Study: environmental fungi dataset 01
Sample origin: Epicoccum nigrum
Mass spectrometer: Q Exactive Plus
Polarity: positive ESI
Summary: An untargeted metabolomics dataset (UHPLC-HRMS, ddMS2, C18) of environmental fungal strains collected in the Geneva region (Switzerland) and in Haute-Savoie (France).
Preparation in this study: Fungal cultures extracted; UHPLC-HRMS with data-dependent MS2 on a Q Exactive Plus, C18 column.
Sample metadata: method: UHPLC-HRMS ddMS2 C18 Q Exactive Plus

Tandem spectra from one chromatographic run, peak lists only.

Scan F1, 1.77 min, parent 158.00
78.998	15
97.008	52
106.992	28
125.003	100

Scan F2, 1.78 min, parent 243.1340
69.071	9
84.045	80
86.097	84
129.066	25
132.102	43
197.128	100
243.134	16

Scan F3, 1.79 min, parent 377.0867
66.007	4
151.039	48
179.034	34
181.049	29
197.044	100
359.074	14
377.086	6

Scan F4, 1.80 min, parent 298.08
73.048	28
74.047	8
74.051	5
91.058	48
92.057	15
163.039	4
194.044	5
225.042	10
226.043	25
228.021	4
252.032	15
266.999	11
267.999	100
280.081	5
282.051	42
284.031	68
298.079	6

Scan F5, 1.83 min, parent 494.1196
82.053	5
186.102	10
214.097	11
242.093	5
270.087	17
271.095	14
286.082	8
314.077	44
315.085	66
494.119	100

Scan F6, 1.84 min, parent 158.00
78.998	13
97.008	46
106.992	26
125.003	100

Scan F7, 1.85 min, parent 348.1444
120.081	79
134.060	6
135.063	5
137.060	32
152.070	10
153.074	5
165.055	30
166.086	100
183.065	4
330.134	7

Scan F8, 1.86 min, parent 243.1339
84.045	95
86.097	100
129.066	7
132.102	75
141.066	7
197.128	77
243.134	26

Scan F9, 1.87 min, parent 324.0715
70.066	9
84.045	47
84.081	5
85.029	9
102.055	19
111.044	6
130.050	5
139.039	5
166.050	8
194.045	23
195.029	91
232.060	12
278.066	49
324.071	100

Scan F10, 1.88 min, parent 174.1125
86.097	100
128.107	25
132.102	29

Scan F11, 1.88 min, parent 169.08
151.039	100

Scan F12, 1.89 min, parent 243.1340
84.045	84
86.097	100
129.066	8
132.102	64
141.066	7
197.128	79
225.123	5
243.133	20

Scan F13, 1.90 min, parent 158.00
78.998	14
97.008	48
106.992	28
125.003	100
139.018	4

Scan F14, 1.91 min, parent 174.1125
86.097	100
118.065	9
128.107	25
132.102	29

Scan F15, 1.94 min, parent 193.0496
91.055	6
119.049	13
137.060	8
147.044	6
165.055	100
193.049	33

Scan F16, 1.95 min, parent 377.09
113.060	15
151.039	43
172.087	7
179.034	34
181.049	30
197.044	100
243.088	24
313.070	4
315.085	9
359.076	15
377.088	25

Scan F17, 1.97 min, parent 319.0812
158.073	11
161.060	13
185.059	6
199.075	16
200.083	13
201.091	28
203.032	9
214.062	8
227.070	13
228.078	24
229.086	19
245.080	7
255.065	9
257.080	8
273.075	100
289.070	6
301.070	8
319.081	88

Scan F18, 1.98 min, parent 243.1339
84.045	85
86.097	100
129.066	9
132.102	62
141.066	8
159.092	5
195.092	8
197.128	76
215.082	7
243.134	18

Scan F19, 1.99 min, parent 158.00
78.998	16
97.008	56
106.992	30
125.003	100
130.065	7
139.018	5

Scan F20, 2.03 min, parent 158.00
78.998	16
97.008	48
106.992	27
125.003	100
130.065	5
139.018	4

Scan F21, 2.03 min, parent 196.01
51.941	1
58.996	1
66.001	1
80.050	2
122.006	7
123.014	4
124.022	11
126.001	1
130.982	3
149.962	1
150.001	5
152.016	4
171.013	1
172.977	1
172.992	1
177.996	13
182.045	1
196.006	100

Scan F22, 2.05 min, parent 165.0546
79.055	8
81.070	9
91.055	5
109.065	11
137.060	100
165.055	16

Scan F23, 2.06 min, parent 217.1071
55.055	9
83.050	38
89.060	17
101.060	18
111.044	65
113.060	6
127.075	6
129.055	21
155.070	89
173.081	100
199.096	12
217.107	94

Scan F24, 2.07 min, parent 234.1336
55.055	5
83.050	11
101.060	6
111.044	22
129.055	6
155.070	23
173.081	34
199.097	5
217.107	100

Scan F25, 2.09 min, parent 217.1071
55.055	21
83.050	36
85.065	4
89.060	16
101.060	19
111.044	76
113.060	6
127.076	6
129.055	16
155.070	93
173.081	100
199.096	12
217.107	95

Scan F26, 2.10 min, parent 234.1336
83.050	10
101.060	4
111.044	20
129.055	5
155.070	22
173.081	32
199.096	5
217.107	100

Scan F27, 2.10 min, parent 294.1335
71.050	6
72.082	13
128.062	4
143.086	4
145.065	9
160.112	4
171.080	11
188.107	7
195.029	14
198.092	7
199.076	4
216.102	25
227.070	4
244.097	12
248.092	4
266.102	19
276.123	26
294.133	100

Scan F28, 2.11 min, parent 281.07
73.048	4
91.058	5
153.055	9
181.049	37
267.000	9
267.050	100

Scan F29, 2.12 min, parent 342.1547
66.001	5
69.071	5
70.066	4
86.097	72
132.102	100
151.039	11
179.034	21
211.060	40
342.155	15

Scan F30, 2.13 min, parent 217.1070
55.055	19
83.050	31
89.060	17
100.040	9
101.060	17
111.044	68
113.060	6
127.076	6
129.055	17
155.070	80
173.081	100
175.087	4
199.097	9
217.107	96

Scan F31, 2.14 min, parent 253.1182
147.092	24
161.107	28
165.102	4
189.102	4
207.113	13
217.097	4
235.108	100
253.118	70

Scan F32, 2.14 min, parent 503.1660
70.066	5
151.039	30
179.034	24
211.060	12
247.107	11
292.105	11
293.113	69
503.166	100

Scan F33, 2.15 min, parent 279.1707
86.097	100
120.081	48
149.023	44
166.086	12
279.170	12

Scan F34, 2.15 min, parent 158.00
78.998	15
97.008	47
106.992	26
125.003	100
130.065	4

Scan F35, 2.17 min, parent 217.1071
55.055	15
83.050	36
89.060	16
101.060	18
111.044	64
113.060	6
127.076	5
129.055	20
155.070	90
173.081	100
199.097	12
217.107	97

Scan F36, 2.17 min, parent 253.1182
147.092	23
161.107	29
207.113	11
217.097	4
235.108	100
253.118	71

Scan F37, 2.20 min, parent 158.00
78.998	15
97.008	51
106.992	29
125.003	100
130.065	5

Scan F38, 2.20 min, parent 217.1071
55.055	19
83.050	38
85.065	5
89.060	16
101.060	17
111.044	63
113.060	4
127.076	5
129.055	21
155.070	85
173.081	100
199.097	10
217.107	96

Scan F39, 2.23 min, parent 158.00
78.998	15
97.008	50
106.992	28
125.003	100
130.065	6
139.018	5

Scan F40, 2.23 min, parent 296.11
72.081	5
151.039	5
179.034	20
196.060	8
208.060	4
250.107	100
296.113	20

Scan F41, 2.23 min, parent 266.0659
139.039	5
166.050	6
178.050	8
194.045	14
195.029	59
220.060	15
238.071	27
266.066	100

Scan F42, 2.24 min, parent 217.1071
55.055	22
66.033	8
72.938	4
83.050	36
85.065	4
89.060	15
101.060	17
111.044	63
113.060	4
113.964	7
129.055	22
131.974	6
155.070	89
173.081	100
199.096	11
217.107	98

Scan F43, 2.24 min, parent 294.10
55.055	8
72.081	48
136.112	5
150.055	6
164.107	8
192.102	36
194.045	8
195.029	37
220.096	20
248.092	100
266.102	41
294.097	62

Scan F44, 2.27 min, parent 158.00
78.998	14
97.008	48
106.992	26
125.003	100
130.065	5

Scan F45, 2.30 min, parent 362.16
103.055	5
120.081	76
137.060	44
165.055	44
166.086	100
181.049	27
182.053	27
362.161	6

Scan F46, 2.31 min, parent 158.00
78.998	14
97.008	49
106.992	28
125.003	100
130.065	5
139.018	5

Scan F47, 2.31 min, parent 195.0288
55.055	1
65.039	4
83.050	2
93.034	3
111.044	18
121.028	1
139.039	13
167.034	3
195.029	100

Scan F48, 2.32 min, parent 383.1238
95.050	5
118.065	18
132.081	5
144.081	9
146.060	39
151.039	7
179.034	12
188.071	100
203.031	12
205.097	55

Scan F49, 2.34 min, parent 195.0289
55.055	2
65.039	4
83.050	2
89.060	1
93.034	3
111.044	18
135.044	1
136.048	2
139.039	14
167.034	4
177.055	1
195.029	100

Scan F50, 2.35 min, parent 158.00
78.998	16
97.008	51
106.992	28
125.003	100
139.018	4

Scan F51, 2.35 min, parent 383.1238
95.050	4
118.065	22
132.081	4
144.081	11
146.060	43
151.039	9
170.060	5
179.034	11
188.071	100
203.031	15
205.097	54

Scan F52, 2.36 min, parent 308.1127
67.055	4
69.071	4
86.097	28
111.044	4
139.039	5
151.039	12
179.034	26
194.045	10
195.029	54
196.060	28
208.060	9
224.055	5
234.075	9
252.050	61
262.108	27
280.086	4
280.118	51
308.113	100

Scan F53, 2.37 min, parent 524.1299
51.983	2
68.050	5
70.066	4
95.061	39
246.162	3
392.124	5
419.110	3
420.118	6
448.113	43
524.129	100

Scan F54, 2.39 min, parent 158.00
78.998	15
97.008	49
106.992	27
125.003	100

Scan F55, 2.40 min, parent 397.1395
144.081	100
153.054	4
181.049	90
217.097	44

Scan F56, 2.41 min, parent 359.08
91.058	5
95.050	7
151.039	10
179.034	17
180.041	11
181.049	100
194.045	5
313.090	9
327.098	18
331.081	10
341.066	7
359.080	19

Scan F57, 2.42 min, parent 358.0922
65.888	11
86.097	9
91.054	10
95.050	13
119.049	20
123.044	22
136.076	19
147.044	5
165.055	5
166.050	5
194.045	49
195.028	10
312.086	62
330.098	7
358.092	100

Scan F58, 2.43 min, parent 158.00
78.998	16
97.008	48
106.992	28
125.003	100
139.018	4

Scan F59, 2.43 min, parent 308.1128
65.894	4
67.055	5
86.097	21
139.039	6
151.039	14
179.034	33
194.044	8
195.029	52
196.060	40
208.060	12
224.055	6
252.050	78
262.107	21
280.118	37
308.113	100

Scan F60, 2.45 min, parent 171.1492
55.055	12
66.002	5
69.071	3
72.045	56
83.086	16
89.071	60
97.008	3
97.102	2
126.955	3
144.966	3
148.018	3
171.149	100

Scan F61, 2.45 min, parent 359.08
66.064	6
66.067	9
151.039	8
179.034	20
180.042	17
181.049	100
327.097	25
331.081	8
341.066	8
359.077	33

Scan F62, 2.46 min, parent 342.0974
79.055	4
103.055	12
120.081	28
194.045	4
195.029	22
222.091	4
268.097	6
296.092	100
314.102	10
342.097	43

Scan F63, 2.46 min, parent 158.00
78.998	15
97.008	49
106.992	29
125.003	100
139.018	4

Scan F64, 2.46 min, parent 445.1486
66.078	3
66.081	9
91.058	3
178.078	8
237.090	29
252.088	3
265.085	19
267.101	63
298.108	9
359.028	6
429.089	3
445.149	100

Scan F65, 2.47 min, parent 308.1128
67.055	3
69.071	4
86.097	32
111.044	3
139.039	4
151.039	12
179.034	26
194.045	11
195.029	51
196.060	35
208.060	12
224.055	6
252.050	67
262.107	25
280.118	41
308.113	100

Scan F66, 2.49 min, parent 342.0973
103.055	11
120.081	25
194.044	4
195.029	23
268.096	5
296.092	100
314.102	9
342.097	44

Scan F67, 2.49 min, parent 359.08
67.021	5
70.066	4
151.039	10
179.033	19
180.042	18
181.049	100
313.069	4
327.098	9
331.081	11
341.067	10
359.076	36

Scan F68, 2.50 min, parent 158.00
78.998	15
97.008	50
106.992	29
125.003	100

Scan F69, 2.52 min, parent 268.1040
136.062	100
268.104	26

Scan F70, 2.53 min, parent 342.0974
103.055	10
120.081	26
195.029	25
222.091	5
268.097	6
294.076	4
296.092	100
314.102	11
342.097	43

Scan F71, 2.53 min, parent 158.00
78.998	14
97.008	47
106.992	27
125.003	100

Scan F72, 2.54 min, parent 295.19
55.055	1
56.993	1
63.056	1
72.081	10
73.047	1
73.085	4
91.058	5
194.044	1
195.029	4
195.047	3
196.032	5
225.043	8
227.023	1
249.095	1
265.177	1
267.106	7
292.775	1
295.188	100

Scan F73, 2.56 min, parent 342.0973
79.055	5
86.097	6
103.055	12
120.081	24
194.045	5
195.028	24
211.108	5
268.096	8
296.091	100
314.103	8
342.097	43

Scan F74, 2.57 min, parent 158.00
78.998	13
97.008	46
106.992	27
125.003	100
